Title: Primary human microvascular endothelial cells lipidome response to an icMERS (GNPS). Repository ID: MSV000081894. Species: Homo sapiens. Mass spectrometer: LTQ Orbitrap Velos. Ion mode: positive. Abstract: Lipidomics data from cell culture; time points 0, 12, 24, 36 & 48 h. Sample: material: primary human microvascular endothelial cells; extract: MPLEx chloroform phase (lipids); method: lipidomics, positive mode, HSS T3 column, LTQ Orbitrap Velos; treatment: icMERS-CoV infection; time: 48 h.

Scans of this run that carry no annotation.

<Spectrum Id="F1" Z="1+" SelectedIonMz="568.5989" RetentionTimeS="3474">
<Mz>296.330 297.333 312.325 549.577 550.591 551.594 568.599</Mz>
<height>3 1 3 1 5 1 100</height>
</Spectrum>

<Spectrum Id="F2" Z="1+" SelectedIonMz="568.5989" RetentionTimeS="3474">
<Mz>512.390 532.714 549.806 550.692 551.643</Mz>
<height>7 8 10 100 40</height>
</Spectrum>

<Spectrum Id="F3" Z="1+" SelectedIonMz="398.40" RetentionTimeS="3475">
<Mz>338.376</Mz>
<height>100</height>
</Spectrum>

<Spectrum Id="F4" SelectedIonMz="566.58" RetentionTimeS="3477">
<Mz>310.365 531.526 548.640 549.563</Mz>
<height>5 5 45 100</height>
</Spectrum>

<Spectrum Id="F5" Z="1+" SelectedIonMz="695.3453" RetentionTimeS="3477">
<Mz>321.324 339.946 371.008 372.103 373.042 639.529 676.894 678.275</Mz>
<height>6 9 7 6 9 8 5 100</height>
</Spectrum>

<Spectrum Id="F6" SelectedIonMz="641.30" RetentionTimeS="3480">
<Mz>267.250 283.316 284.334 311.360 340.005 529.478 583.638 585.352 622.704 623.746 624.358</Mz>
<height>49 30 7 6 19 4 6 58 35 100 58</height>
</Spectrum>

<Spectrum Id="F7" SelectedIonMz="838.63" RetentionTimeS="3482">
<Mz>183.995 440.516 653.595</Mz>
<height>100 11 25</height>
</Spectrum>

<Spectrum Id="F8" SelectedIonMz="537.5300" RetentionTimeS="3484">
<Mz>253.291 281.332 282.248 299.317 309.362 519.589 520.292 537.529</Mz>
<height>5 100 17 31 6 16 4 4</height>
</Spectrum>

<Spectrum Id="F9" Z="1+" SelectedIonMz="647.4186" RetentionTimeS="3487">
<Mz>423.170 479.232 535.294 591.356 647.419</Mz>
<height>5 35 68 100 80</height>
</Spectrum>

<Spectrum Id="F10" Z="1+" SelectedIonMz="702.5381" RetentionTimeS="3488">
<Mz>313.247 339.261 364.253 390.273 684.521</Mz>
<height>14 25 100 84 27</height>
</Spectrum>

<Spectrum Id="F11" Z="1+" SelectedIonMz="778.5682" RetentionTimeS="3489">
<Mz>389.479 390.306 392.310 393.310 394.304 637.559 760.625</Mz>
<height>46 100 12 14 6 10 20</height>
</Spectrum>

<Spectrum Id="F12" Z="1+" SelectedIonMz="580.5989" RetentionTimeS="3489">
<Mz>281.264 517.507 545.525 562.555 563.541</Mz>
<height>16 5 5 43 100</height>
</Spectrum>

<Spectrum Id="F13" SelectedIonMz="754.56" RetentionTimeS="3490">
<Mz>364.297 365.301 366.294 389.353 390.349 391.356 613.631 736.666</Mz>
<height>58 76 33 16 36 27 100 28</height>
</Spectrum>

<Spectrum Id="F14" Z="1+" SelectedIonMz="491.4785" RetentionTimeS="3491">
<Mz>95.085 97.100 109.101 111.116 113.059 123.080 123.116 127.075 137.096 137.132 141.090 151.111 151.147 155.106 165.127 165.163 169.122 179.142 197.153 222.148 393.382 491.481</Mz>
<height>60 34 100 31 95 34 98 28 37 73 25 30 63 46 22 29 21 29 21 28 26 60</height>
</Spectrum>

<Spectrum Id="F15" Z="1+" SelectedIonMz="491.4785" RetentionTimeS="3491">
<Mz>123.122 211.170 225.274 239.165 253.249 267.256 281.235 295.216 309.293 323.284 337.341 351.326 365.349 379.367 393.387 407.390 421.393 435.399 445.478 455.483 473.488 474.431</Mz>
<height>8 9 12 13 16 18 19 15 20 23 18 22 21 13 23 18 12 13 13 10 100 25</height>
</Spectrum>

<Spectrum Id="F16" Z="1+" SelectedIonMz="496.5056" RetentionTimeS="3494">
<Mz>95.085 100.075 109.101 123.116 128.106 142.122 240.231 240.267 268.300 270.314 296.330 300.327 422.470 478.493 496.506</Mz>
<height>5 4 6 4 3 5 21 6 4 4 29 3 7 13 100</height>
</Spectrum>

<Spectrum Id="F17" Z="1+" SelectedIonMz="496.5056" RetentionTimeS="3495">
<Mz>123.086 167.163 422.500 440.370 443.442 461.423 478.509 479.450</Mz>
<height>8 9 9 7 13 100 45 52</height>
</Spectrum>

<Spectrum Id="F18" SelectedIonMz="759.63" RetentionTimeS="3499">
<Mz>184.046 617.817 618.604 741.655</Mz>
<height>100 5 54 21</height>
</Spectrum>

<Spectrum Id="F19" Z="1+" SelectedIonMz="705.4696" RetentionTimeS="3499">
<Mz>227.157 228.257 283.264 311.312 312.330 340.254 341.417 364.273 365.245 366.286 367.301 391.288 392.291 393.410 563.748 564.600 593.337 647.454 649.445 686.684 687.693 688.576</Mz>
<height>27 10 9 39 25 8 8 14 33 33 14 21 23 13 15 100 9 15 75 16 72 9</height>
</Spectrum>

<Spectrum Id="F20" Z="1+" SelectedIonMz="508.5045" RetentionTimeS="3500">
<Mz>452.474 472.497 473.543 480.576 490.565 491.515</Mz>
<height>6 4 7 5 50 100</height>
</Spectrum>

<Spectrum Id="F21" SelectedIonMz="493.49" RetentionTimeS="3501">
<Mz>123.148 125.114 137.117 149.099 191.170 437.330 457.445 475.461</Mz>
<height>7 5 7 5 7 16 22 100</height>
</Spectrum>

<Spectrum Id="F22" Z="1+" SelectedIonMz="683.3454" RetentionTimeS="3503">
<Mz>291.271 309.274 314.347 339.989 376.186 537.605 627.445 664.848 666.063</Mz>
<height>13 73 5 25 7 4 24 13 100</height>
</Spectrum>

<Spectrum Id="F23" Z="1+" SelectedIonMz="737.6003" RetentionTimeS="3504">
<Mz>198.147 283.257 316.279 337.289 338.319 340.327 366.313 422.377 481.390 540.458 662.563 705.564 719.649</Mz>
<height>11 9 10 9 4 100 10 12 99 35 73 4 6</height>
</Spectrum>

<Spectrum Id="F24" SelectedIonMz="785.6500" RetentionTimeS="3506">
<Mz>184.048 601.572 602.606 725.598 726.591 767.687</Mz>
<height>100 5 6 37 41 19</height>
</Spectrum>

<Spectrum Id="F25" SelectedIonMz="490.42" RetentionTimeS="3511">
<Mz>181.056 222.146 430.398 434.452 472.529 473.447</Mz>
<height>14 45 8 5 19 100</height>
</Spectrum>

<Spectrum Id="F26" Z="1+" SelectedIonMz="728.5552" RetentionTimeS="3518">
<Mz>339.318 364.304 390.272 587.571 710.594</Mz>
<height>21 8 100 5 16</height>
</Spectrum>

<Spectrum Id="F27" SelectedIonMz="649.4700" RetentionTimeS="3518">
<Mz>481.246 495.263 535.333 536.335 537.343 551.326 592.327 592.406 593.404</Mz>
<height>32 10 6 56 100 6 4 17 85</height>
</Spectrum>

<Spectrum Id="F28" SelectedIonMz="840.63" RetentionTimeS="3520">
<Mz>184.040 185.046 186.050 655.623 822.792</Mz>
<height>100 24 7 90 5</height>
</Spectrum>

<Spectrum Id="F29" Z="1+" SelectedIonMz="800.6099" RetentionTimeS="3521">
<Mz>184.073 659.763 741.573 757.619 782.798</Mz>
<height>100 5 32 18 6</height>
</Spectrum>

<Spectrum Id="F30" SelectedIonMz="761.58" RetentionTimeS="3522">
<Mz>184.070 185.061 743.737</Mz>
<height>100 16 8</height>
</Spectrum>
